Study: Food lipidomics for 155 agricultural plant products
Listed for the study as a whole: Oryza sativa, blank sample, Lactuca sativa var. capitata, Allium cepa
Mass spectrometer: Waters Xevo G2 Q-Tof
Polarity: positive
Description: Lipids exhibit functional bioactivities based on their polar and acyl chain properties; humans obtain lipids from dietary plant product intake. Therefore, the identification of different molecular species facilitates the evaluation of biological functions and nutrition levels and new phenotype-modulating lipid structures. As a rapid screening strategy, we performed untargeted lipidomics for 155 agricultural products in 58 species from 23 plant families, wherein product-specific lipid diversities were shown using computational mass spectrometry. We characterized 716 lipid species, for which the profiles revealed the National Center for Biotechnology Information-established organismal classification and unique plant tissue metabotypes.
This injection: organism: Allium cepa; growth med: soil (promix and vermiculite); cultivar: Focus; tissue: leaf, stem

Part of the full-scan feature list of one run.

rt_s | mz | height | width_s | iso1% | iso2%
112 | 1349.744 | 7.1e2 | 2 | 234 | -
112 | 1014.308 | 3.5e2 | 1 | - | -
112 | 188.968 | 3.3e2 | 3 | - | -
112 | 600.414 | 3.2e2 | 2 | - | -
112 | 188.953 | 5.7e2 | 1 | - | -
112 | 320.191 | 3.0e2 | 2 | - | -
113 | 618.430 | 1.2e3 | 6 | 46 | -
113 | 615.400 | 5.3e2 | 2 | - | -
113 | 520.344 | 4.6e2 | 3 | - | -
113 | 330.300 | 1.3e3 | 3 | - | -
113 | 615.408 | 3.8e2 | 3 | - | -
113 | 690.497 | 3.3e2 | 3 | - | -
113 | 363.308 | 4.9e2 | 3 | - | -
113 | 602.446 | 4.5e2 | 2 | - | -
113 | 838.529 | 4.0e2 | 5 | - | -
113 | 331.298 | 3.5e2 | 3 | - | -
113 | 1016.808 | 3.1e2 | 3 | - | -
113 | 603.415 | 2.8e2 | 3 | - | -
113 | 1351.399 | 4.0e2 | 2 | - | -
113 | 603.441 | 2.9e2 | 2 | - | -
114 | 616.404 | 5.7e2 | 3 | - | -
114 | 1349.761 | 5.1e2 | 2 | - | -
114 | 144.983 | 4.3e2 | 7 | - | -
114 | 147.933 | 7.7e2 | 2 | - | -
114 | 674.433 | 3.3e2 | 4 | - | -
114 | 356.314 | 3.2e2 | 2 | - | -
114 | 349.274 | 3.0e2 | 3 | - | -
114 | 1350.063 | 1.3e3 | 2 | - | -
114 | 522.351 | 7.9e2 | 3 | 24 | -
114 | 149.928 | 5.4e2 | 2 | - | -
115 | 118.085 | 4.7e2 | 18 | - | -
115 | 836.506 | 3.2e2 | 2 | - | -
115 | 295.172 | 3.0e2 | 2 | - | -
115 | 454.289 | 7.4e2 | 4 | - | -
115 | 305.247 | 4.2e2 | 1 | - | -
115 | 585.434 | 3.8e2 | 2 | - | -
115 | 394.284 | 2.8e2 | 2 | - | -
115 | 181.121 | 3.5e2 | 9 | - | -
116 | 349.255 | 6.7e2 | 2 | 33 | -
116 | 534.910 | 4.2e2 | 1 | - | -
116 | 195.120 | 4.1e2 | 2 | - | -
116 | 147.926 | 4.0e2 | 3 | - | -
116 | 289.265 | 3.6e2 | 3 | - | -
116 | 1017.072 | 3.5e2 | 2 | - | -
116 | 497.339 | 7.2e2 | 2 | - | -
116 | 673.426 | 6.2e2 | 4 | - | -
116 | 677.442 | 5.7e2 | 2 | - | -
116 | 171.147 | 2.7e2 | 3 | - | -
116 | 686.446 | 3.2e2 | 2 | - | -
116 | 677.456 | 4.1e2 | 3 | - | -
116 | 283.204 | 3.2e2 | 2 | - | -
116 | 696.475 | 2.6e2 | 2 | - | -
117 | 319.282 | 1.1e3 | 4 | - | -
117 | 522.356 | 5.6e2 | 2 | - | -
117 | 335.256 | 4.3e2 | 5 | - | -
117 | 367.263 | 3.8e2 | 2 | - | -
117 | 149.937 | 3.8e2 | 1 | - | -
117 | 346.332 | 1.1e3 | 2 | - | -
117 | 600.416 | 7.3e2 | 7 | - | -
117 | 583.418 | 6.6e2 | 3 | 59 | -
117 | 297.216 | 5.2e2 | 2 | - | -
117 | 275.159 | 4.0e2 | 3 | - | -
117 | 241.202 | 3.5e2 | 2 | - | -
117 | 676.452 | 6.9e2 | 3 | - | -
117 | 385.312 | 6.5e2 | 4 | - | -
117 | 655.431 | 5.5e2 | 4 | - | -
117 | 243.213 | 4.4e2 | 1 | - | -
117 | 683.269 | 4.1e2 | 3 | 68 | -
117 | 1017.052 | 4.0e2 | 2 | - | -
117 | 1351.421 | 3.0e2 | 3 | - | -
118 | 149.931 | 1.0e3 | 7 | - | -
118 | 1017.310 | 3.6e2 | 2 | - | -
118 | 854.523 | 3.2e2 | 2 | - | -
118 | 690.424 | 2.7e2 | 2 | - | -
118 | 188.956 | 6.7e2 | 6 | - | -
118 | 657.425 | 3.2e2 | 2 | - | -
118 | 297.202 | 1.3e3 | 3 | 25 | -
118 | 599.406 | 9.3e2 | 4 | - | -
118 | 497.344 | 5.3e2 | 2 | - | -
118 | 838.527 | 4.3e2 | 1 | - | -
118 | 635.414 | 3.8e2 | 2 | - | -
119 | 227.126 | 1.1e3 | 2 | - | -
119 | 190.957 | 7.0e2 | 23 | - | -
119 | 376.270 | 7.8e2 | 2 | - | -
119 | 171.150 | 3.6e2 | 3 | - | -
119 | 187.131 | 3.4e2 | 3 | - | -
119 | 107.070 | 2.8e2 | 2 | - | -
119 | 584.410 | 5.3e2 | 4 | - | -
119 | 760.503 | 3.0e2 | 1 | - | -
119 | 854.536 | 2.8e2 | 2 | - | -
119 | 1016.812 | 2.7e2 | 3 | - | -
119 | 346.329 | 8.5e2 | 3 | - | -
119 | 655.416 | 4.2e2 | 3 | - | -
120 | 144.983 | 4.8e2 | 7 | - | -
120 | 261.225 | 4.1e2 | 1 | - | -
120 | 615.400 | 3.1e2 | 3 | - | -
120 | 275.156 | 2.9e2 | 2 | - | -
120 | 675.450 | 7.6e2 | 2 | - | -
120 | 522.337 | 7.1e2 | 2 | - | -
120 | 522.356 | 5.1e2 | 1 | - | -
120 | 633.423 | 5.1e2 | 2 | - | -
120 | 144.987 | 3.7e2 | 3 | - | -
120 | 321.230 | 2.8e2 | 2 | - | -
120 | 581.402 | 7.4e2 | 6 | - | -
120 | 691.409 | 6.5e2 | 3 | - | -
120 | 243.247 | 3.2e2 | 2 | - | -
120 | 281.247 | 2.9e2 | 3 | - | -
121 | 786.483 | 6.8e2 | 3 | - | -
121 | 279.156 | 3.1e2 | 2 | - | -
121 | 129.102 | 2.8e2 | 5 | - | -
121 | 340.290 | 2.6e2 | 1 | - | -
121 | 183.098 | 4.7e2 | 3 | - | -
121 | 687.446 | 4.0e2 | 2 | - | -
121 | 635.418 | 3.7e2 | 2 | - | -
121 | 130.050 | 2.6e2 | 2 | - | -
121 | 149.023 | 5.7e2 | 5 | - | -
121 | 603.424 | 4.0e2 | 3 | - | -
121 | 522.364 | 6.8e2 | 2 | - | -
121 | 1013.299 | 6.5e2 | 2 | - | -
121 | 171.144 | 4.6e2 | 2 | - | -
122 | 673.427 | 5.3e2 | 3 | - | -
122 | 419.288 | 2.6e2 | 2 | - | -
122 | 583.409 | 1.2e3 | 3 | 44 | -
122 | 318.292 | 4.1e2 | 1 | - | -
122 | 759.438 | 3.5e2 | 2 | - | -
122 | 692.396 | 3.3e2 | 2 | - | -
122 | 888.528 | 2.7e2 | 1 | - | -
122 | 190.953 | 7.2e2 | 2 | - | -
122 | 617.409 | 6.4e2 | 2 | - | -
122 | 582.404 | 2.9e2 | 4 | - | -
123 | 639.425 | 5.5e2 | 2 | - | -
123 | 871.215 | 4.9e2 | 2 | - | -
123 | 715.507 | 3.5e2 | 2 | - | -
123 | 581.393 | 6.8e2 | 3 | - | -
123 | 149.019 | 6.6e2 | 2 | - | -
123 | 1013.064 | 3.2e2 | 3 | - | -
123 | 740.282 | 3.2e2 | 3 | - | -
123 | 170.129 | 6.5e2 | 6 | - | -
123 | 241.204 | 3.6e2 | 7 | - | -
123 | 610.203 | 3.4e2 | 2 | - | -
123 | 871.474 | 2.9e2 | 3 | - | -
123 | 754.474 | 1.2e3 | 2 | 53 | -
123 | 1161.613 | 6.1e2 | 3 | - | -
123 | 1161.952 | 5.8e2 | 2 | - | -
123 | 286.226 | 5.7e2 | 2 | - | -
123 | 177.054 | 5.7e2 | 3 | - | -
123 | 612.202 | 2.8e2 | 3 | - | -
124 | 673.427 | 6.4e2 | 2 | - | -
124 | 691.431 | 4.3e2 | 2 | - | -
124 | 336.327 | 4.9e2 | 3 | - | -
124 | 300.288 | 4.0e2 | 5 | - | -
124 | 337.318 | 2.6e2 | 2 | - | -
124 | 269.200 | 4.2e2 | 2 | - | -
125 | 149.932 | 7.7e2 | 6 | - | -
125 | 673.436 | 5.0e2 | 2 | - | -
125 | 175.150 | 4.2e2 | 3 | - | -
125 | 403.307 | 3.7e2 | 3 | - | -
125 | 798.501 | 3.6e2 | 6 | - | -
125 | 207.157 | 3.1e2 | 2 | - | -
125 | 655.416 | 2.6e2 | 9 | - | -
125 | 260.207 | 4.7e2 | 2 | - | -
125 | 586.430 | 4.6e2 | 3 | - | -
125 | 286.231 | 3.9e2 | 1 | - | -
125 | 171.151 | 4.4e2 | 3 | - | -
125 | 1013.054 | 3.8e2 | 4 | - | -
125 | 646.441 | 3.2e2 | 2 | - | -
125 | 799.486 | 2.8e2 | 2 | - | -
126 | 674.433 | 1.4e3 | 3 | - | -
126 | 585.413 | 3.4e2 | 2 | - | -
126 | 146.982 | 3.2e2 | 3 | - | -
126 | 139.046 | 2.7e2 | 5 | - | -
126 | 375.274 | 2.7e2 | 5 | - | -
126 | 449.297 | 6.7e2 | 4 | - | -
126 | 633.401 | 5.9e2 | 2 | - | -
126 | 144.980 | 5.4e2 | 2 | - | -
126 | 658.421 | 3.5e2 | 2 | - | -
126 | 675.448 | 7.4e2 | 4 | - | -
127 | 358.331 | 6.3e2 | 5 | - | -
127 | 171.149 | 5.4e2 | 4 | - | -
127 | 641.434 | 2.6e2 | 5 | - | -
127 | 312.361 | 1.2e3 | 3 | - | -
127 | 435.288 | 7.6e2 | 5 | - | -
127 | 822.532 | 4.7e2 | 2 | 49 | -
127 | 584.422 | 4.3e2 | 13 | - | -
127 | 788.490 | 3.9e2 | 6 | - | -
127 | 610.464 | 3.1e2 | 3 | - | -
128 | 352.323 | 9.5e2 | 3 | - | -
128 | 512.339 | 7.1e2 | 5 | - | -
128 | 771.495 | 4.7e2 | 6 | - | -
128 | 787.488 | 3.9e2 | 4 | - | -
128 | 788.523 | 3.4e2 | 5 | - | -
128 | 658.412 | 3.0e2 | 4 | - | -
129 | 311.155 | 1.0e3 | 5 | - | -
129 | 621.421 | 5.9e2 | 3 | - | -
129 | 629.256 | 4.6e2 | 4 | - | -
129 | 658.442 | 3.0e2 | 4 | - | -
129 | 633.394 | 2.8e2 | 7 | - | -
130 | 184.072 | 8.5e2 | 5 | - | -
130 | 820.507 | 3.6e2 | 5 | - | -
130 | 1157.275 | 3.0e2 | 4 | - | -
